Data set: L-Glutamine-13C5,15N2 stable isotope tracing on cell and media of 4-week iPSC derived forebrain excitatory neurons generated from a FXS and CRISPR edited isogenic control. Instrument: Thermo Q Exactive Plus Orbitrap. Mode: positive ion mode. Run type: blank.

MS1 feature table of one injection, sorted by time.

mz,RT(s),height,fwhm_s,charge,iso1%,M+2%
382.110,381,8.5e4,16,-,-,-
271.143,381,8.3e4,10,-,-,-
152.107,381,8.1e4,26,-,-,-
167.154,381,6.7e4,16,-,-,-
378.154,381,6.2e4,9,-,-,-
260.113,383,7.6e5,13,-,-,-
76.095,383,6.2e5,11,-,-,-
80.050,383,6.0e5,16,-,-,-
244.079,383,2.8e5,13,-,-,-
320.143,383,2.4e5,17,1,28,-
144.102,383,2.3e5,24,-,-,-
376.060,383,2.0e5,13,-,-,-
280.169,383,1.8e5,14,-,-,-
286.090,383,1.6e5,19,-,-,-
202.069,383,1.5e5,16,-,-,-
238.086,383,1.4e5,14,-,-,-
101.116,383,1.4e5,24,-,-,-
500.296,383,1.3e5,14,-,-,-
97.085,383,1.0e5,17,-,-,-
313.175,383,1.0e5,27,-,-,-
193.095,383,9.3e4,13,-,-,-
373.137,383,9.0e4,14,-,-,-
121.076,383,6.9e4,13,-,-,-
119.084,384,9.1e5,13,-,-,-
339.195,384,7.2e5,14,1,18,-
298.161,384,5.1e5,14,1,19,-
301.111,384,2.5e5,16,-,-,-
89.108,384,2.0e5,40,-,-,-
175.119,384,2.0e5,60,-,-,-
198.124,384,1.5e5,108,-,-,-
196.064,384,1.4e5,17,-,-,-
291.085,384,1.2e5,10,-,-,-
263.135,384,1.1e5,10,-,-,-
203.139,384,1.1e5,33,-,-,-
174.076,384,9.1e4,6,-,-,-
190.050,384,8.4e4,53,-,-,-
183.160,384,8.1e4,32,-,-,-
374.213,385,4.1e5,13,1,22,-
79.042,385,3.0e5,17,-,-,-
300.105,385,2.5e5,13,-,-,-
245.057,385,1.9e5,13,-,-,-
284.114,385,1.6e5,14,-,-,-
97.992,385,1.1e5,45,-,-,-
341.103,385,9.2e4,6,-,-,-
303.132,385,9.0e4,11,-,-,-
223.075,387,9.6e5,13,-,-,-
118.093,387,4.1e5,14,-,-,-
72.077,387,3.8e5,11,-,-,-
118.074,387,3.3e5,10,-,-,-
214.099,387,1.7e5,34,-,-,-
105.045,387,1.5e5,30,-,-,-
118.069,387,1.5e5,9,-,-,-
120.066,387,1.1e5,49,-,-,-
187.108,387,9.2e4,47,-,-,-
118.046,388,2.4e5,9,-,-,-
306.095,388,1.0e5,11,-,-,-
118.103,388,1.0e5,13,-,-,-
488.394,388,9.8e4,13,-,-,-
383.217,388,9.2e4,39,-,-,-
132.077,388,6.7e4,7,-,-,-
174.112,390,7.3e4,36,-,-,-
515.238,391,1.4e5,6,-,-,-
151.087,391,1.0e5,9,-,-,-
575.129,391,1.0e5,9,-,-,-
127.123,391,1.0e5,13,-,-,-
94.046,391,7.6e4,37,-,-,-
261.030,391,7.5e4,13,-,-,-
531.269,393,6.0e5,14,1,26,-
371.148,393,1.5e5,20,-,-,-
154.134,393,1.3e5,60,-,-,-
400.244,393,1.1e5,6,-,-,-
114.128,393,8.9e4,6,-,-,-
132.066,393,8.2e4,14,-,-,-
143.118,393,7.3e4,10,-,-,-
75.057,393,7.0e4,7,-,-,-
354.169,394,5.1e5,16,-,-,-
514.279,394,4.5e5,13,-,-,-
91.055,394,2.9e5,4,-,-,-
397.144,394,2.8e5,13,-,-,-
160.035,394,2.3e5,9,-,-,-
168.069,394,1.4e5,23,-,-,-
108.069,394,1.2e5,7,-,-,-
338.183,394,1.1e5,9,-,-,-
170.094,394,1.1e5,43,-,-,-
337.114,394,1.1e5,11,-,-,-
131.082,394,1.0e5,10,-,-,-
361.013,394,1.0e5,9,-,-,-
116.074,395,9.3e5,14,-,-,-
319.167,395,1.8e5,11,-,-,-
582.232,395,1.1e5,17,-,-,-
123.092,395,9.4e4,26,-,-,-
293.188,397,3.7e5,13,-,-,-
315.152,397,2.3e5,13,-,-,-
130.123,397,1.5e5,26,-,-,-
73.292,397,1.2e5,11,-,-,-
457.182,397,1.1e5,13,-,-,-
245.124,397,9.3e4,9,-,-,-
708.510,397,8.6e4,10,-,-,-
117.068,398,7.3e5,13,-,-,-
86.061,398,4.3e5,109,-,-,-
126.055,398,3.1e5,10,-,-,-
174.132,398,1.6e5,16,-,-,-
731.223,398,7.8e4,9,-,-,-
337.179,400,5.7e5,14,-,-,-
120.084,400,2.8e5,16,-,-,-
182.071,400,2.6e5,16,-,-,-
344.155,400,1.9e5,13,-,-,-
308.112,400,1.7e5,17,-,-,-
198.076,400,1.5e5,20,-,-,-
591.153,400,1.1e5,20,-,-,-
156.150,400,1.1e5,32,-,-,-
548.067,400,8.3e4,10,-,-,-
128.144,400,8.2e4,13,-,-,-
126.128,400,6.9e4,49,-,-,-
158.092,401,9.8e5,11,-,-,-
577.204,401,6.0e5,11,1,24,-
125.071,401,3.5e5,60,-,-,-
262.069,401,3.1e5,14,-,-,-
116.030,401,2.6e5,13,-,-,-
327.158,401,1.6e5,17,-,-,-
344.151,401,1.4e5,9,-,-,-
222.110,401,1.0e5,10,-,-,-
367.150,401,8.5e4,11,-,-,-
100.051,401,7.2e4,23,-,-,-
121.065,403,9.3e5,14,-,-,-
182.092,403,4.1e5,13,-,-,-
179.064,403,2.7e5,74,-,-,-
91.030,403,2.1e5,40,-,-,-
116.032,403,1.8e5,13,-,-,-
316.137,403,1.7e5,23,-,-,-
227.048,403,1.5e5,17,-,-,-
182.160,403,1.4e5,10,-,-,-
137.072,403,1.3e5,43,-,-,-
344.112,403,1.3e5,13,-,-,-
347.142,403,1.0e5,13,-,-,-
355.172,403,9.2e4,16,-,-,-
267.071,403,8.8e4,14,-,-,-
366.139,403,8.4e4,7,-,-,-
122.085,403,8.1e4,10,-,-,-
369.123,403,6.5e4,13,-,-,-
161.096,403,6.4e4,19,-,-,-
182.118,403,6.2e4,14,-,-,-
223.108,404,7.9e5,11,-,-,-
137.060,404,4.2e5,11,-,-,-
206.081,404,3.1e5,14,-,-,-
160.076,404,3.1e5,14,-,-,-
116.084,404,2.8e5,13,-,-,-
88.113,404,2.6e5,73,-,-,-
116.061,404,2.5e5,16,-,-,-
171.075,404,2.4e5,11,-,-,-
107.049,404,2.1e5,10,-,-,-
189.123,404,2.1e5,13,-,-,-
238.108,404,1.6e5,19,-,-,-
144.138,404,1.4e5,66,-,-,-
260.058,404,1.3e5,13,-,-,-
220.133,404,1.3e5,89,-,-,-
555.221,404,1.3e5,11,-,-,-
280.118,404,1.1e5,17,-,-,-
170.096,404,7.3e4,16,-,-,-
310.149,404,6.8e4,20,-,-,-
383.217,404,6.7e4,14,-,-,-
188.101,405,9.6e5,14,-,-,-
122.081,405,6.1e5,4,-,-,-
164.071,405,5.4e5,13,-,-,-
132.081,405,4.1e5,13,-,-,-
260.072,405,4.0e5,16,-,-,-
204.063,405,3.9e5,13,-,-,-
208.097,405,3.2e5,14,-,-,-
227.175,405,1.7e5,91,-,-,-
500.188,405,1.1e5,10,-,-,-
331.043,405,1.1e5,14,-,-,-
106.065,405,9.5e4,19,-,-,-
401.102,405,9.4e4,13,-,-,-
112.112,405,9.3e4,37,-,-,-
105.103,405,6.4e4,11,-,-,-
244.098,407,9.5e5,22,-,-,-
370.164,407,6.0e5,11,-,-,-
183.078,407,4.4e5,14,-,-,-
142.096,407,2.5e5,16,-,-,-
566.198,407,1.9e5,9,-,-,-
103.055,407,1.9e5,16,-,-,-
429.101,407,1.8e5,14,-,-,-
252.164,407,1.7e5,72,-,-,-
598.227,407,1.2e5,16,-,-,-
192.102,407,1.2e5,17,-,-,-
140.126,407,1.0e5,75,-,-,-
285.124,407,1.0e5,19,-,-,-
437.132,407,1.0e5,16,-,-,-
133.080,407,7.2e4,11,-,-,-
398.232,407,6.4e4,16,-,-,-
318.109,408,5.4e5,10,-,-,-
488.171,408,2.2e5,10,-,-,-
445.165,408,2.0e5,11,-,-,-
286.103,408,1.6e5,19,-,-,-
109.065,408,1.6e5,14,-,-,-
144.081,408,1.5e5,14,-,-,-
426.151,408,1.4e5,14,-,-,-
403.189,408,1.4e5,14,-,-,-
279.059,408,9.9e4,20,-,-,-
261.121,408,8.4e4,13,-,-,-
180.102,408,8.4e4,19,-,-,-
220.098,410,4.7e5,14,-,-,-
299.065,410,2.9e5,13,-,-,-
148.116,410,2.7e5,50,-,-,-
455.185,410,2.6e5,13,-,-,-
531.177,410,1.9e5,9,-,-,-
420.180,410,1.8e5,13,-,-,-
242.019,410,1.6e5,20,-,-,-
458.144,410,1.1e5,10,-,-,-
212.085,410,1.1e5,19,-,-,-
515.181,410,1.0e5,9,-,-,-
130.050,410,8.7e4,14,-,-,-
314.149,410,7.6e4,10,-,-,-
300.159,411,8.8e5,12,1,12,-
101.108,411,2.5e5,50,-,-,-
275.103,411,1.1e5,16,-,-,-
146.154,411,9.4e4,62,-,-,-
200.128,411,8.7e4,14,-,-,-
343.200,411,6.0e4,7,-,-,-
122.076,413,1.1e5,10,-,-,-
245.101,413,9.8e4,30,-,-,-
108.081,413,9.5e4,16,-,-,-
407.106,413,8.1e4,9,-,-,-
161.092,413,6.4e4,17,-,-,-
376.174,414,8.4e5,9,-,-,-
620.210,414,4.9e5,17,1,22,-
248.027,414,1.0e5,13,-,-,-
128.082,414,1.0e5,50,-,-,-
708.511,414,8.7e4,33,-,-,-
200.058,416,2.0e5,17,-,-,-
282.118,416,7.5e4,10,-,-,-
190.050,416,6.1e4,6,-,-,-
360.180,417,5.7e5,17,1,16,-
148.097,417,5.2e5,43,-,-,-
604.214,417,2.9e5,13,-,-,-
246.073,417,2.1e5,12,-,-,-
200.184,417,1.6e5,115,-,-,-
137.082,417,1.1e5,42,-,-,-
396.125,417,1.0e5,12,-,-,-
391.284,417,9.9e4,88,-,-,-
138.066,417,9.0e4,45,-,-,-
166.097,417,6.6e4,12,-,-,-
343.190,418,5.0e5,14,-,-,-
224.092,418,4.6e5,12,-,-,-
333.169,418,3.4e5,19,-,-,-
731.222,418,2.9e5,10,-,-,-
416.373,418,2.3e5,49,-,-,-
187.144,418,2.1e5,23,-,-,-
384.087,418,1.8e5,9,-,-,-
709.241,418,1.7e5,9,-,-,-
178.086,418,1.6e5,32,-,-,-
156.991,418,7.6e4,10,-,-,-
198.128,418,6.4e4,9,-,-,-
244.064,420,4.1e5,13,-,-,-
100.076,420,3.9e5,99,-,-,-
204.087,420,2.7e5,13,-,-,-
587.224,420,1.8e5,13,-,-,-
370.130,420,1.2e5,6,-,-,-
448.107,420,1.1e5,12,-,-,-
124.041,420,1.1e5,16,-,-,-
165.102,420,1.0e5,40,-,-,-
86.033,420,7.5e4,7,-,-,-
306.082,420,5.5e4,10,-,-,-
192.087,421,7.4e5,12,-,-,-
388.098,421,7.2e5,16,1,22,-
186.076,421,2.9e5,10,-,-,-
122.077,421,2.6e5,13,-,-,-
145.134,421,2.5e5,122,-,-,-
344.112,421,2.0e5,12,-,-,-
123.078,421,1.7e5,14,-,-,-
167.093,421,1.5e5,20,-,-,-
150.128,421,1.4e5,35,-,-,-
167.118,421,1.3e5,13,-,-,-
111.044,421,1.2e5,22,-,-,-
195.113,421,1.2e5,23,-,-,-
155.154,421,9.7e4,26,-,-,-
187.108,421,9.1e4,32,-,-,-
368.425,421,7.4e4,26,-,-,-
154.123,421,6.8e4,26,-,-,-
453.343,421,6.3e4,12,-,-,-
225.123,421,5.5e4,14,-,-,-
163.110,423,9.4e5,13,-,-,-
102.092,423,8.7e5,13,-,-,-
74.061,423,8.7e5,40,-,-,-
162.103,423,7.9e5,13,-,-,-
162.126,423,7.2e5,6,-,-,-
144.982,423,6.5e5,88,-,-,-
162.098,423,5.3e5,12,-,-,-
162.102,423,5.3e5,13,-,-,-
111.056,423,5.3e5,102,-,-,-
103.039,423,4.2e5,12,-,-,-
162.179,423,3.7e5,13,-,-,-
85.029,423,2.4e5,12,-,-,-
216.232,423,2.0e5,64,-,-,-
294.075,423,2.0e5,12,-,-,-
428.275,423,2.0e5,43,-,-,-
404.071,423,1.9e5,10,-,-,-
118.123,423,1.6e5,42,-,-,-
166.064,423,1.2e5,17,-,-,-
212.055,423,1.0e5,7,-,-,-
182.118,423,1.0e5,16,-,-,-
183.160,423,9.6e4,52,-,-,-
122.090,423,8.5e4,9,-,-,-
220.085,423,7.8e4,10,-,-,-
114.105,423,6.8e4,19,-,-,-
278.101,424,9.9e5,10,-,-,-
162.123,424,6.5e5,6,-,-,-
162.128,424,3.6e5,13,-,-,-
89.108,424,2.5e5,42,-,-,-
116.144,424,1.9e5,59,-,-,-
139.087,424,1.8e5,13,-,-,-
125.038,424,1.7e5,55,-,-,-
144.927,424,1.2e5,13,-,-,-
109.102,424,1.2e5,53,-,-,-
186.196,424,1.1e5,19,-,-,-
255.122,424,9.8e4,12,-,-,-
132.056,424,9.7e4,26,-,-,-
152.082,424,8.5e4,34,-,-,-
140.071,424,8.1e4,30,-,-,-
134.060,424,7.8e4,34,-,-,-
83.086,424,7.6e4,42,-,-,-
162.133,426,2.8e5,16,-,-,-
188.092,426,2.6e5,19,-,-,-
133.076,426,1.2e5,12,-,-,-
237.196,426,1.1e5,76,-,-,-
417.376,426,9.7e4,20,-,-,-
436.341,426,7.4e4,10,-,-,-
128.954,427,3.5e5,9,-,-,-
172.133,427,2.4e5,133,-,-,-
116.107,427,2.2e5,14,-,-,-
435.200,427,1.7e5,16,-,-,-
340.259,427,1.1e5,7,-,-,-
76.076,427,1.0e5,44,-,-,-
340.140,427,1.0e5,13,-,-,-
462.211,427,9.4e4,13,-,-,-
201.160,427,8.0e4,16,-,-,-
455.185,427,6.9e4,6,-,-,-
123.041,429,9.1e5,83,1,11,-
164.067,429,6.7e5,57,1,12,-
320.098,429,1.2e5,10,-,-,-
278.248,429,1.0e5,14,-,-,-
169.134,429,9.5e4,24,-,-,-
156.150,429,8.3e4,17,-,-,-
139.018,430,4.8e5,49,-,-,-
74.024,430,4.3e5,7,-,-,-
162.125,430,1.5e5,9,-,-,-
421.105,430,1.2e5,7,-,-,-
186.124,430,9.0e4,40,-,-,-
121.076,430,7.1e4,32,-,-,-
147.022,430,6.6e4,9,-,-,-
210.017,431,9.1e5,10,-,-,-
204.009,431,6.5e5,10,-,-,-
167.052,431,2.1e5,9,-,-,-
280.104,431,1.8e5,14,-,-,-
225.991,431,1.7e5,9,-,-,-
340.099,431,1.4e5,11,-,-,-
375.063,431,1.3e5,7,-,-,-
353.081,431,1.2e5,9,-,-,-
229.049,431,1.2e5,9,-,-,-
397.045,431,1.1e5,7,-,-,-
353.068,431,1.0e5,6,-,-,-
375.050,431,1.0e5,7,-,-,-
388.161,431,8.4e4,20,-,-,-
192.069,431,7.3e4,7,-,-,-
75.027,433,4.7e5,11,-,-,-
181.008,433,3.4e5,9,-,-,-
252.048,433,1.0e5,14,-,-,-
387.161,433,9.7e4,9,-,-,-
124.112,433,8.0e4,27,-,-,-
346.041,433,8.0e4,6,-,-,-
197.090,433,8.0e4,6,-,-,-
124.037,433,6.9e4,9,-,-,-
194.085,434,3.4e5,40,-,-,-
298.103,434,3.4e5,13,-,-,-
284.197,434,2.7e5,19,-,-,-
339.264,434,1.1e5,50,-,-,-
394.164,434,9.8e4,14,-,-,-
173.092,434,7.5e4,10,-,-,-
123.092,434,6.6e4,10,-,-,-
215.139,434,5.9e4,13,-,-,-
267.174,436,5.2e5,73,1,19,-
175.108,436,3.5e5,13,-,-,-
293.056,436,2.9e5,11,-,-,-
166.046,436,2.1e5,20,-,-,-
261.108,436,2.1e5,13,-,-,-
212.084,436,1.8e5,14,-,-,-
182.033,436,1.3e5,21,-,-,-
488.171,436,1.1e5,9,-,-,-
166.059,436,1.1e5,14,-,-,-
115.095,436,9.8e4,57,-,-,-
330.129,436,9.7e4,9,-,-,-
166.042,436,6.3e4,9,-,-,-
172.169,436,5.8e4,13,-,-,-
509.195,437,6.8e5,7,-,-,-
284.164,437,5.3e5,16,-,-,-
299.065,437,4.7e5,13,-,-,-
531.177,437,4.1e5,7,-,-,-
493.199,437,3.6e5,6,-,-,-
207.080,437,3.4e5,9,-,-,-
286.129,437,2.5e5,13,-,-,-
